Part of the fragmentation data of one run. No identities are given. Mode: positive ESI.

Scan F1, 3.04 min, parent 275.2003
- S (>50%): 107.086,109.103,119.086,123.081,135.080,147.117,149.096
- M (10-50%): 81.070,93.070,95.086,99.045,121.101,133.101,241.147

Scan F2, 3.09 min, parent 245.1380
- S (>50%): 97.102,125.096,189.112
- M (10-50%): 79.056,81.070,83.086,93.070,107.086,121.101,124.087,163.112,171.101,209.154,227.131

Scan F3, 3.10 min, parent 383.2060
- S (>50%): 383.202
- M (10-50%): 95.050,95.086,97.065,99.044,109.065,111.081,123.044,123.081,125.096,165.091,184.073,223.169,267.120

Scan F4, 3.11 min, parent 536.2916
- S (>50%): 147.047
- M (10-50%): 77.006,95.016,145.068,189.094,191.073,195.050
- W (<10%): 89.060,121.032,148.051,165.058,169.035,235.099,409.225

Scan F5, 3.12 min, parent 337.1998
- S (>50%): 337.198
- W (<10%): 93.070,95.050,95.086,99.044,107.086,109.065,111.082,123.081,135.082,149.098,153.093,235.147,263.141

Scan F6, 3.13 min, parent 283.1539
- S (>50%): 99.044,107.049,163.112,183.102,205.122,223.133,227.127,247.133,265.143,283.158
- M (10-50%): 95.086,101.060,107.086,109.065

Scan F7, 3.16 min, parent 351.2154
- S (>50%): 351.220
- W (<10%): 95.050,95.086,99.044,107.086,109.065,111.081,123.081,125.096,135.080,149.096,153.093,293.171,333.210

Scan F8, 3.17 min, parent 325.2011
- S (>50%): 99.044,107.086,109.065,123.081,125.096,135.080,137.060,163.075,251.161,325.204
- M (10-50%): 93.070,95.051,95.086,307.195

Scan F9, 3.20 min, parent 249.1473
- S (>50%): 249.150
- M (10-50%): 81.070,85.065,93.070,95.086,99.044,105.070,107.086,109.065,123.081,133.101,135.080,145.101,175.111

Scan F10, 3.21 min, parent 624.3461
- S (>50%): 147.049
- M (10-50%): 77.007,89.061,95.018,145.070,165.060,184.076,191.077,195.054,235.103
- W (<10%): 121.032,169.037,189.097,221.070

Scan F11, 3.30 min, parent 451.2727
- S (>50%): 451.271
- W (<10%): 95.016,99.044,123.080,125.096,137.060,147.047,227.127,245.138,251.125,335.186,393.228,433.259,435.276

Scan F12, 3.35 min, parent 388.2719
- S (>50%): 99.045,107.086,109.065,123.080,125.096,135.081,137.060,143.109,167.070,181.049,291.195,307.190
- M (10-50%): 209.081,217.146

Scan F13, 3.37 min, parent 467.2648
- S (>50%): 467.261
- M (10-50%): 99.046,107.086,125.096,251.125,351.177,449.252
- W (<10%): 95.050,95.087,109.065,123.081,165.090,245.142,265.146

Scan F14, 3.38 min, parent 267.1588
- S (>50%): 99.044,107.086,121.101,123.081,249.148,267.162
- M (10-50%): 81.070,93.070,95.086,109.065,135.080,205.122,209.117,231.138

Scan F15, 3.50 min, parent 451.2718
- S (>50%): 451.269
- W (<10%): 83.087,99.044,123.081,125.096,137.060,147.047,189.115,227.128,231.126,245.138,335.182,393.225,433.259

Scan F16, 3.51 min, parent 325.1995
- S (>50%): 81.070,83.050,93.070,95.086,99.044,107.087,109.065,123.081,125.096,137.096,163.112,249.185,289.180,325.204

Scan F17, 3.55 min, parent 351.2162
- S (>50%): 351.214
- M (10-50%): 99.044,107.086,183.102,209.117,251.125,293.174,333.205
- W (<10%): 93.070,109.066,123.081,125.098,149.096,167.109

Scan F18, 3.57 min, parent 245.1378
- S (>50%): 97.102,125.096,189.112
- M (10-50%): 79.055,81.070,83.086,93.070,107.086,109.101,124.087,135.080,171.102,227.131
- W (<10%): 126.100

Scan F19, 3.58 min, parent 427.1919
- S (>50%): 83.050,93.070,95.051,95.086,99.044,107.086,109.065,123.044,125.098,149.098,151.039,177.055,247.132,275.127

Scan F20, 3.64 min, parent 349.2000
- S (>50%): 349.198
- W (<10%): 93.070,95.086,99.044,101.060,107.086,109.066,125.098,149.096,175.073,183.102,209.120,293.174,333.205

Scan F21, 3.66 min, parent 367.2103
- S (>50%): 367.209
- M (10-50%): 81.070,93.071,95.086,99.044,101.061,107.086,109.066,109.103,123.081,125.096
- W (<10%): 111.082,149.096,349.205

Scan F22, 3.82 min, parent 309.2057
- S (>50%): 99.044,107.086,109.101,123.081,125.096,291.195,309.210
- M (10-50%): 93.071,95.087,99.081,121.101,127.112,149.096,273.185

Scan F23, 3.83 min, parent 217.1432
- S (>50%): 97.102,125.096,217.147
- M (10-50%): 79.055,81.071,83.086,107.086,127.112,159.117,201.152
- W (<10%): 95.086,98.106,109.103,131.086

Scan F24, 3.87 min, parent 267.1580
- S (>50%): 267.156
- M (10-50%): 81.070,93.070,95.086,99.046,107.086,123.081,133.101,209.117,249.148
- W (<10%): 109.103,111.081,119.087,121.103

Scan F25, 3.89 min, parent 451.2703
- S (>50%): 451.268
- W (<10%): 81.070,95.087,99.044,107.087,123.081,125.098,137.061,165.093,227.131,249.150,309.167,419.241,433.257

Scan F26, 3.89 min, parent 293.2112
- S (>50%): 81.070,91.056,93.070,95.086,99.044,105.070,107.086,119.086,125.098,133.101,149.096,151.112,275.205,277.221

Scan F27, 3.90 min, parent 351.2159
- S (>50%): 351.214
- M (10-50%): 81.070,93.070,95.050,99.044,107.086,109.065,121.101,123.081,125.096,133.101,165.091
- W (<10%): 95.086,149.096

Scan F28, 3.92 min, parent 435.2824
- S (>50%): 435.277
- W (<10%): 81.070,95.086,99.044,107.086,109.066,123.081,125.096,149.060,167.070,177.055,181.049,209.080,377.230

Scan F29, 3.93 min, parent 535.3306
- S (>50%): 535.328
- W (<10%): 93.070,95.050,95.086,107.086,109.065,123.081,125.096,137.060,251.125,309.166,419.243,477.285,517.320

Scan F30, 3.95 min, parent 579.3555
- S (>50%): 579.352
- W (<10%): 89.060,93.070,95.086,99.044,107.086,109.065,123.081,125.096,135.081,167.070,463.268,521.305,561.339

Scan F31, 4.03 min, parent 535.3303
- S (>50%): 535.328
- W (<10%): 93.070,99.044,107.086,125.096,137.060,149.096,227.127,309.166,335.181,393.226,419.245,477.284,517.317

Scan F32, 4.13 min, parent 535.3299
- S (>50%): 535.328
- M (10-50%): 125.096
- W (<10%): 81.070,93.070,99.045,107.086,109.102,123.081,137.060,149.096,227.127,335.183,419.242,477.283

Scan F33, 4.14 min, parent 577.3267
- S (>50%): 577.334
- M (10-50%): 81.070,89.060,93.070,95.049,95.086,97.103,107.086,109.065,111.081,123.080,125.096,189.115,227.127

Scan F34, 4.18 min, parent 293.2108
- S (>50%): 93.070,95.050,99.081,107.086,151.112,165.127
- M (10-50%): 81.070,95.086,107.049,109.101,127.112,177.055,275.205,277.148

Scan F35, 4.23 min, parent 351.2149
- S (>50%): 351.214
- M (10-50%): 81.070,93.071,95.086,99.046,107.086,109.065,109.101,111.081,119.086,121.101,123.081,133.101
- W (<10%): 333.211

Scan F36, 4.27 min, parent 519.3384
- S (>50%): 519.336
- M (10-50%): 125.096
- W (<10%): 81.070,95.050,95.086,99.044,107.086,109.065,109.101,121.101,123.081,133.101,184.073,240.232

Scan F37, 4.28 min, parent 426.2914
- S (>50%): 240.232,241.235
- M (10-50%): 242.238
- W (<10%): 243.241,381.242,426.293

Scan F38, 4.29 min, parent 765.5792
- S (>50%): 240.232
- M (10-50%): 241.235,343.295

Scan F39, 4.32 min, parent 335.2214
- S (>50%): 335.225
- M (10-50%): 81.070,93.070,95.086,107.086,109.102,121.101,123.081,125.096
- W (<10%): 85.065,99.046,119.086,133.101,151.112

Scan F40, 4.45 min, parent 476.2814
- S (>50%): 99.046,107.087,109.103,125.098,227.132,245.143,253.148
- M (10-50%): 93.072,121.103,133.103,151.114,189.115,229.147,441.248

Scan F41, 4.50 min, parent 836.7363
- S (>50%): 294.240
- M (10-50%): 295.243,565.491
- W (<10%): 566.494

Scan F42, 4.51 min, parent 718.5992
- S (>50%): 272.258,294.240
- M (10-50%): 107.087,123.081,125.098,184.073,227.131,273.266
- W (<10%): 95.050,99.045,119.087,135.081,189.115,295.246

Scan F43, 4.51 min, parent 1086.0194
- S (>50%): 272.258
- M (10-50%): 273.261,543.509
- W (<10%): 544.512

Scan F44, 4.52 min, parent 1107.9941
- S (>50%): 294.240
- M (10-50%): 295.243,565.491,566.494

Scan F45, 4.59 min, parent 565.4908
- S (>50%): 294.240
- M (10-50%): 295.244
- W (<10%): 81.071,93.070,95.086,99.044,107.086,109.065,109.103,123.042,125.098,294.209

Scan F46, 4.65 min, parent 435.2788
- S (>50%): 435.278
- M (10-50%): 81.070,93.070,95.050,95.086,99.044,107.086,109.065,109.102,123.081,125.096,133.101,139.050,227.127

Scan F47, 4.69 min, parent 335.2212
- S (>50%): 335.226
- M (10-50%): 81.070,93.070,95.086,99.044,105.070,107.086,109.103,121.101,123.082,125.096,133.103,291.200,317.211

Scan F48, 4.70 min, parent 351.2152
- S (>50%): 351.214
- M (10-50%): 81.070,93.070,95.086,107.086,109.066,109.101,125.098
- W (<10%): 95.051,99.045,119.087,121.101,123.081,151.114

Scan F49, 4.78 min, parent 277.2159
- S (>50%): 81.070,91.055,93.070,95.086,105.070,107.087,109.065,109.101,119.086,121.101,133.101,135.117,233.133
- M (10-50%): 163.112

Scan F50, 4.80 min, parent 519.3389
- S (>50%): 519.334
- M (10-50%): 81.070,93.070,95.086,107.086,109.102,125.096,149.060
- W (<10%): 95.050,99.044,119.086,123.081,133.101,149.096

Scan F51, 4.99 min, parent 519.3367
- S (>50%): 519.333
- M (10-50%): 81.070,93.070,95.086,107.086,109.102,125.096
- W (<10%): 109.065,119.086,121.101,123.081,133.101,145.068,149.096

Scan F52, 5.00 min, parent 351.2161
- S (>50%): 351.214
- M (10-50%): 81.071,93.070,95.087,99.044,99.081,107.086,109.066,109.103,111.082,119.086,121.101,123.081,133.103

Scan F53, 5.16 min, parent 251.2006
- S (>50%): 81.070,93.070,95.086,99.081,107.086,109.101,135.117,251.204
- M (10-50%): 119.086,121.101,133.103,137.096,191.179,217.195

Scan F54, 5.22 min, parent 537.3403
- S (>50%): 537.340
- W (<10%): 81.070,89.060,93.070,95.050,95.086,98.985,107.086,109.101,119.086,121.101,123.081,125.096,149.096

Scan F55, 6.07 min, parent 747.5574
- S (>50%): 747.558
- W (<10%): 747.427

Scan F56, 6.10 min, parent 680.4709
- S (>50%): 495.265,607.391
- M (10-50%): 327.084,383.141,439.203,440.206,496.269,551.328,552.332,608.394,663.453,664.460
- W (<10%): 87.046,384.150

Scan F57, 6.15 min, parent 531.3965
- S (>50%): 89.060,406.389
- M (10-50%): 133.087,361.336,375.211,407.399,435.377
- W (<10%): 132.879,168.903,189.190,220.894

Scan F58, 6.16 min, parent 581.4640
- S (>50%): 131.107
- M (10-50%): 89.061,138.034,149.119,457.359
- W (<10%): 85.077,129.093,133.087,145.124,160.047,220.039,447.349,457.302,501.385

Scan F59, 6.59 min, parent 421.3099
- S (>50%): 421.310
- M (10-50%): 365.247
- W (<10%): 85.077,89.061,309.184,366.250

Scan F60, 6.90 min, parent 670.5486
- S (>50%): 131.108
- M (10-50%): 89.061,117.093,145.124,149.119,203.167,221.178
- W (<10%): 85.077,87.045,99.082,129.092,175.134,349.808,365.295

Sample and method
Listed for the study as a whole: Homo sapiens, environmental samples
Acquired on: Orbitrap (Q-Exactive)
Preparation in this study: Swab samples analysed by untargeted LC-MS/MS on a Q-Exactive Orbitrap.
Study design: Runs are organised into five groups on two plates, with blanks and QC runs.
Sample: material: swab
Repository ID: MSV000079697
